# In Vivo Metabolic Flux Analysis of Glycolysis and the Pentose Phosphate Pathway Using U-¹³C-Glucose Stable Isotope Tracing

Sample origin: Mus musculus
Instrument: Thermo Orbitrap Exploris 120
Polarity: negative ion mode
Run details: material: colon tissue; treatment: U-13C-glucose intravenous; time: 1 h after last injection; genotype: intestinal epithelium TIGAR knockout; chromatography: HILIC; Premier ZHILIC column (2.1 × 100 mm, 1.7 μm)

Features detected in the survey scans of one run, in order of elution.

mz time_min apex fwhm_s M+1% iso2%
136.892 5.26 3.1e5 2 - -
226.030 5.27 3.0e5 1 - -
192.911 5.27 2.4e5 7 - -
188.056 5.27 2.8e5 1 - -
134.895 5.28 1.3e6 8 - -
334.126 5.28 9.4e5 4 15 -
200.056 5.28 7.4e5 3 24 13
236.953 5.28 2.3e5 7 - -
203.067 5.28 2.2e5 2 - -
89.024 5.29 8.6e5 5 - -
504.077 5.30 2.4e5 3 22 -
422.954 5.30 1.7e6 2 13 4
133.014 5.30 1.5e6 5 - -
87.009 5.30 5.2e5 2 - -
78.959 5.30 4.5e5 4 - -
478.048 5.30 3.5e5 3 32 12
175.025 5.30 3.5e5 4 - -
401.006 5.30 2.9e5 2 - -
669.047 5.30 2.8e5 2 26 -
377.114 5.30 2.6e5 3 26 -
326.039 5.30 2.2e5 2 - -
630.112 5.30 2.1e5 2 36 -
128.035 5.30 9.8e5 1 - -
647.064 5.30 8.4e5 2 19 13
345.010 5.30 5.8e5 3 16 -
287.982 5.30 5.4e5 2 14 -
130.051 5.30 5.0e5 1 - -
170.046 5.30 4.3e5 2 18 -
360.984 5.30 3.1e5 2 11 -
144.067 5.30 2.3e5 2 - -
253.050 5.31 9.8e5 2 16 6
179.056 5.31 7.0e5 3 - -
133.034 5.32 6.8e5 4 - -
128.035 5.32 6.4e5 3 - -
333.059 5.32 3.7e5 2 8 -
239.034 5.33 5.9e5 3 6 -
304.115 5.33 3.8e5 3 34 24
112.040 5.34 4.9e5 2 13 -
156.030 5.34 1.8e6 2 9 3
177.051 5.34 5.6e5 2 - -
111.009 5.34 4.1e5 1 - -
329.060 5.34 2.7e5 2 28 -
371.071 5.34 2.6e5 2 14 -
274.966 5.34 2.5e5 2 - -
694.128 5.34 2.4e5 3 - -
178.054 5.34 2.1e5 2 - -
168.989 5.35 2.6e5 13 - -
179.056 5.35 6.2e5 2 - -
147.030 5.35 3.3e5 2 - -
160.062 5.36 1.2e6 2 6 -
136.892 5.36 4.2e5 4 - -
182.043 5.36 4.6e5 3 8 -
201.026 5.36 2.9e5 12 - -
382.100 5.37 8.8e5 2 30 13
154.947 5.37 3.0e5 7 - -
101.024 5.38 2.0e6 1 - -
195.906 5.38 6.7e5 3 - -
323.146 5.38 4.0e5 2 15 -
154.062 5.38 2.8e5 4 - -
176.895 5.38 2.1e5 4 - -
88.040 5.38 7.6e5 2 - -
141.017 5.38 7.4e5 14 - -
663.048 5.38 3.3e5 4 49 48
117.929 5.38 3.3e5 2 9 -
172.958 5.38 2.5e5 5 - -
78.959 5.39 5.3e5 2 - -
147.030 5.39 4.2e5 2 - -
333.059 5.39 3.4e5 2 - -
412.032 5.39 2.9e5 2 18 -
337.078 5.40 3.8e5 4 18 -
133.014 5.40 1.3e6 5 - -
102.028 5.40 1.1e6 2 - -
200.950 5.40 8.9e5 2 17 -
117.019 5.40 8.0e5 1 - -
146.018 5.40 6.5e5 2 - -
103.031 5.40 4.6e5 2 - -
100.934 5.40 4.5e5 2 - -
147.021 5.40 3.1e5 2 - -
156.960 5.40 2.4e5 2 - -
480.184 5.40 2.4e5 3 28 -
226.929 5.40 2.3e5 1 - -
111.009 5.40 1.8e6 2 - -
172.010 5.40 1.2e6 1 - -
239.034 5.41 3.1e5 2 20 -
230.973 5.41 2.5e5 2 - -
178.884 5.41 1.8e6 1 - -
96.970 5.41 1.1e6 1 - -
365.002 5.41 1.1e6 2 16 12
391.033 5.41 9.3e5 4 - -
212.963 5.41 6.2e5 2 13 -
380.976 5.41 4.3e5 2 20 -
363.033 5.41 4.3e5 2 - -
368.012 5.41 4.1e5 2 - -
351.919 5.41 3.6e5 2 - -
209.030 5.41 3.6e5 5 - -
752.060 5.41 2.7e5 2 - -
540.026 5.41 2.6e5 2 - -
558.998 5.41 2.3e5 1 - -
248.984 5.41 2.2e5 2 - -
312.888 5.41 2.2e5 3 - -
229.012 5.42 2.2e6 1 9 -
118.023 5.42 1.0e6 1 - -
369.976 5.42 8.0e5 2 - -
234.911 5.42 7.6e5 2 15 -
409.043 5.42 6.6e5 5 16 -
537.016 5.42 6.4e5 2 23 19
349.040 5.42 3.5e5 2 - -
194.900 5.42 3.5e5 5 - -
552.990 5.42 2.7e5 2 - -
304.115 5.42 2.6e5 3 - -
405.997 5.42 2.5e5 2 - -
258.038 5.42 1.6e6 2 9 -
401.025 5.42 1.5e6 2 16 8
197.895 5.42 8.0e5 4 14 -
402.987 5.42 7.3e5 2 16 14
250.973 5.42 7.2e5 2 - -
119.025 5.42 6.3e5 1 - -
180.900 5.42 5.3e5 2 - -
384.977 5.42 4.3e5 2 - -
265.148 5.42 4.2e5 5 - -
803.080 5.42 3.2e5 3 63 -
152.996 5.42 2.6e5 2 - -
502.912 5.42 2.3e5 2 - -
268.937 5.43 1.6e6 2 9 13
74.033 5.43 1.6e6 1 10 11
800.070 5.43 7.2e5 2 64 39
96.960 5.43 5.7e5 3 - -
303.049 5.43 3.8e5 2 - -
216.985 5.43 3.1e5 3 - -
390.036 5.43 2.9e5 3 - -
404.035 5.43 2.7e5 2 - -
328.937 5.43 8.4e5 2 - -
211.001 5.43 7.4e5 2 - -
795.198 5.43 4.3e5 2 28 -
298.024 5.43 2.6e5 4 - -
253.050 5.43 2.4e5 3 - -
341.004 5.44 2.1e6 3 21 14
99.009 5.44 1.8e6 2 - -
178.884 5.44 1.6e6 3 - -
119.026 5.44 1.4e6 2 - -
402.995 5.44 1.4e6 2 16 -
344.014 5.44 1.2e6 3 11 -
302.534 5.44 5.7e5 2 49 -
216.945 5.44 5.0e5 2 - -
120.029 5.44 4.6e5 2 - -
816.044 5.44 4.0e5 2 47 -
134.047 5.44 3.5e5 13 - -
100.012 5.44 3.3e5 2 - -
738.116 5.44 2.7e5 1 - -
634.076 5.44 2.2e5 3 - -
646.037 5.44 2.1e5 3 - -
705.999 5.44 1.4e6 2 45 29
202.969 5.44 7.0e5 2 - -
75.036 5.44 5.6e5 2 - -
382.961 5.44 2.8e5 3 - -
494.047 5.44 2.6e5 2 - -
522.064 5.44 2.4e5 3 - -
151.520 5.44 2.3e5 2 - -
608.049 5.44 2.1e5 2 - -
172.001 5.44 1.6e6 2 - -
203.087 5.44 1.2e6 3 - -
179.056 5.44 7.9e5 12 - -
709.009 5.44 4.5e5 2 58 30
111.020 5.44 4.4e5 2 - -
631.066 5.44 4.1e5 3 44 28
400.971 5.44 3.4e5 3 - -
158.939 5.44 3.3e5 20 - -
684.051 5.44 2.9e5 2 68 61
202.079 5.45 1.7e6 4 16 -
180.900 5.45 1.7e6 2 - -
628.056 5.45 1.2e6 3 53 36
194.906 5.45 9.7e5 2 - -
954.121 5.45 7.6e5 2 55 41
644.030 5.45 6.4e5 2 45 -
367.960 5.45 4.0e5 2 - -
976.103 5.45 2.7e5 2 54 -
79.957 5.45 2.4e5 2 - -
577.059 5.45 2.1e5 3 - -
519.054 5.45 1.0e6 3 22 -
364.950 5.45 6.2e5 3 21 -
201.071 5.45 5.8e5 3 22 -
647.040 5.45 2.1e5 3 - -
242.034 5.46 6.0e5 2 - -
399.010 5.46 3.9e5 3 - -
197.903 5.46 3.5e5 3 - -
345.009 5.46 3.4e5 2 - -
341.999 5.46 2.1e6 2 10 8
517.038 5.46 1.8e6 2 26 9
695.087 5.46 1.8e6 2 31 15
314.019 5.46 1.2e6 2 11 -
269.916 5.46 7.8e5 3 - -
192.900 5.46 7.6e5 3 - -
380.945 5.46 7.2e5 2 23 20
398.955 5.46 6.0e5 2 17 17
383.955 5.46 5.1e5 2 - -
272.926 5.46 3.5e5 2 - -
193.903 5.46 3.3e5 2 - -
349.903 5.46 3.2e5 2 23 -
350.050 5.46 3.2e5 2 - -
717.069 5.46 3.1e5 2 26 -
348.037 5.46 2.9e5 2 - -
220.895 5.46 2.8e5 3 - -
686.141 5.46 2.7e5 3 - -
539.020 5.46 2.5e5 2 - -
544.039 5.46 2.2e5 1 - -
180.900 5.47 2.1e6 1 - -
179.892 5.47 1.2e6 3 - -
446.965 5.47 1.1e6 2 14 -
165.040 5.47 6.9e5 5 - -
520.047 5.47 6.8e5 2 - -
248.957 5.47 5.8e5 2 - -
788.090 5.47 5.4e5 3 30 -
228.957 5.47 4.9e5 3 - -
87.045 5.47 4.7e5 2 - -
401.966 5.47 4.6e5 2 - -
266.922 5.47 4.5e5 3 15 -
174.947 5.47 3.3e5 3 - -
106.981 5.47 2.7e5 2 - -
250.905 5.47 2.2e5 2 - -
164.905 5.47 2.1e5 4 - -
131.035 5.47 9.5e5 2 - -
369.022 5.47 8.3e5 3 14 -
384.996 5.47 5.1e5 3 10 -
473.057 5.47 4.7e5 2 43 24
361.018 5.47 3.9e5 2 - -
804.064 5.47 2.9e5 2 38 -
733.043 5.47 2.2e5 2 - -
133.014 5.48 1.7e6 4 - -
470.047 5.48 8.2e5 1 38 -
87.009 5.48 6.1e5 3 - -
103.004 5.48 3.6e5 3 - -
648.096 5.48 3.5e5 2 48 -
472.054 5.48 2.8e5 1 - -
154.018 5.48 2.4e5 2 - -
399.974 5.48 1.0e6 2 27 18
136.007 5.48 8.2e5 2 - -
303.059 5.48 6.3e5 2 32 17
128.035 5.48 4.1e5 3 - -
217.980 5.48 3.1e5 2 - -
306.069 5.48 3.0e5 2 - -
239.962 5.49 8.1e5 2 - -
254.991 5.49 7.0e5 2 - -
752.132 5.49 5.4e5 2 33 13
115.004 5.49 5.4e5 2 - -
148.033 5.49 4.9e5 1 15 -
173.009 5.49 3.6e5 5 - -
255.936 5.49 2.7e5 2 - -
426.013 5.49 2.2e5 2 - -
481.050 5.49 1.2e6 2 16 4
273.966 5.49 2.3e5 2 - -
89.024 5.49 9.7e5 7 - -
174.041 5.49 9.5e5 2 19 8
128.035 5.49 5.4e5 2 15 -
132.030 5.49 4.0e5 6 - -
274.104 5.49 3.9e5 2 23 18
156.030 5.49 2.6e5 2 16 -
175.025 5.49 2.2e5 6 - -
184.955 5.50 3.8e5 3 17 -
195.051 5.50 3.3e5 4 - -
266.088 5.50 2.2e5 3 - -
103.040 5.50 2.1e5 3 - -
243.099 5.50 3.2e5 2 24 -
337.056 5.51 3.4e5 2 28 13
251.004 5.51 2.4e5 3 17 -
328.937 5.52 6.4e5 5 - -
101.024 5.52 5.7e5 3 14 -
229.012 5.52 1.3e6 4 12 10
232.022 5.53 3.0e5 3 - -
154.947 5.53 3.0e5 6 - -
136.892 5.53 2.8e5 8 - -
429.058 5.53 5.5e5 2 13 -
89.024 5.54 9.0e5 1 - -
172.958 5.54 2.2e5 4 - -
259.130 5.54 2.1e5 3 - -
115.004 5.54 7.5e5 5 - -
88.040 5.54 3.2e5 4 - -
160.025 5.55 5.6e5 3 19 -
415.062 5.55 3.0e5 2 18 -
376.090 5.55 2.4e5 2 - -
667.126 5.55 2.1e5 2 23 -
432.984 5.56 1.1e6 2 18 -
112.052 5.56 8.5e5 6 - -
134.018 5.56 2.8e5 7 - -
246.955 5.56 2.7e5 2 - -
599.076 5.56 2.7e5 2 21 -
129.019 5.56 1.1e6 1 - -
85.029 5.56 9.5e5 3 9 -
96.970 5.56 7.5e5 1 - -
753.188 5.56 3.3e5 2 24 -
192.023 5.57 9.7e5 2 10 -
87.009 5.57 5.3e5 4 - -
273.038 5.57 5.1e5 3 19 -
117.929 5.57 3.6e5 7 - -
248.044 5.57 2.9e5 2 - -
236.953 5.57 2.2e5 8 - -
244.031 5.57 1.1e6 3 - -
249.048 5.57 1.1e6 2 - -
246.038 5.57 9.8e5 2 - -
195.906 5.57 7.5e5 7 9 -
487.062 5.57 6.4e5 2 31 21
245.034 5.57 6.3e5 2 - -
272.883 5.57 4.6e5 7 - -
325.031 5.57 3.8e5 2 19 -
247.041 5.57 3.7e5 3 - -
509.044 5.57 2.8e5 2 31 22
192.911 5.57 2.7e5 7 - -
233.078 5.57 2.1e5 2 - -
176.895 5.57 2.1e5 7 - -
217.003 5.58 6.6e5 10 - -
229.083 5.58 6.2e5 1 - -
282.029 5.58 1.4e6 2 9 5
89.024 5.58 1.2e6 3 - -
75.009 5.58 1.2e6 7 - -
165.040 5.58 6.7e5 3 6 -
103.004 5.58 5.4e5 1 - -
173.009 5.58 5.3e5 4 - -
136.033 5.58 4.6e5 4 - -
362.986 5.58 3.7e5 2 - -
342.953 5.59 2.1e6 1 - -
328.034 5.59 1.0e6 1 11 -
207.015 5.59 8.4e5 1 6 -
274.872 5.59 7.9e5 1 - -
328.937 5.59 7.4e5 1 13 -
306.940 5.59 5.5e5 1 - -
172.955 5.59 2.8e5 1 - -
270.932 5.59 2.4e5 1 - -
460.963 5.59 2.3e5 2 - -
341.004 5.59 8.5e5 2 12 -
198.918 5.59 7.1e5 5 - -
296.820 5.59 4.9e5 1 - -
538.047 5.59 4.9e5 2 48 -
254.913 5.59 3.3e5 4 - -
423.022 5.59 2.6e5 1 - -
434.864 5.59 2.2e5 1 - -
336.888 5.59 2.2e5 1 - -
314.905 5.60 1.2e6 4 - -
232.902 5.60 4.9e5 4 - -
152.986 5.60 4.5e5 2 - -
540.054 5.60 4.4e5 2 - -
265.148 5.60 4.1e5 5 - -
179.884 5.60 3.8e5 2 - -
803.013 5.60 3.6e5 2 - -
202.969 5.60 3.2e5 2 - -
280.013 5.60 2.5e5 1 - -
216.928 5.60 1.2e6 4 - -
330.879 5.60 6.2e5 4 - -
462.927 5.60 5.9e5 2 - -
428.856 5.60 2.6e5 3 - -
705.036 5.60 2.6e5 2 - -
683.054 5.61 1.6e6 2 14 5
416.843 5.61 5.2e5 2 - -
902.953 5.61 2.9e5 2 - -
547.121 5.61 6.9e5 3 25 -
781.031 5.61 6.8e5 3 17 -
174.947 5.61 5.2e5 6 - -
488.877 5.61 5.2e5 2 - -
448.911 5.61 3.4e5 2 - -
586.854 5.61 2.7e5 2 - -
732.722 5.61 2.2e5 2 - -
316.869 5.62 1.6e6 2 6 -
334.880 5.62 1.5e6 3 6 -
879.008 5.62 5.8e5 2 - -
298.858 5.62 4.6e5 3 - -
260.939 5.62 4.6e5 3 - -
610.800 5.62 4.3e5 3 - -
326.989 5.62 4.0e5 3 - -
412.882 5.62 3.9e5 4 - -
976.984 5.62 2.4e5 2 - -
634.745 5.62 2.3e5 2 - -
554.779 5.62 2.2e5 2 - -
134.018 5.62 2.1e6 1 - -
390.900 5.62 1.1e6 3 - -
236.903 5.62 1.0e6 4 - -
436.828 5.62 3.8e5 3 - -
398.886 5.62 3.4e5 2 - -
232.022 5.62 3.4e5 3 - -
136.024 5.62 2.1e5 1 - -
71.014 5.63 1.2e6 1 - -
203.087 5.63 9.1e5 5 - -
202.079 5.63 1.5e6 7 - -
116.007 5.63 1.7e6 2 - -
711.117 5.63 2.7e5 2 44 -
645.921 5.63 2.4e5 2 - -
616.150 5.64 1.6e6 3 56 -
615.147 5.64 1.5e6 2 - -
290.088 5.64 1.4e6 2 - -
391.075 5.64 1.1e6 2 - -
392.078 5.64 6.5e5 2 - -
619.160 5.64 6.4e5 2 36 26
201.071 5.64 5.1e5 6 21 23
292.095 5.64 3.2e5 2 - -
118.014 5.64 2.9e5 2 - -
296.108 5.64 2.6e5 2 - -
294.102 5.64 2.3e5 2 - -
853.051 5.64 1.1e6 2 19 13
545.981 5.64 1.1e6 2 14 -
322.044 5.64 7.3e5 2 - -
643.958 5.64 6.2e5 2 - -
618.157 5.64 5.9e5 3 - -
291.092 5.64 5.5e5 2 - -
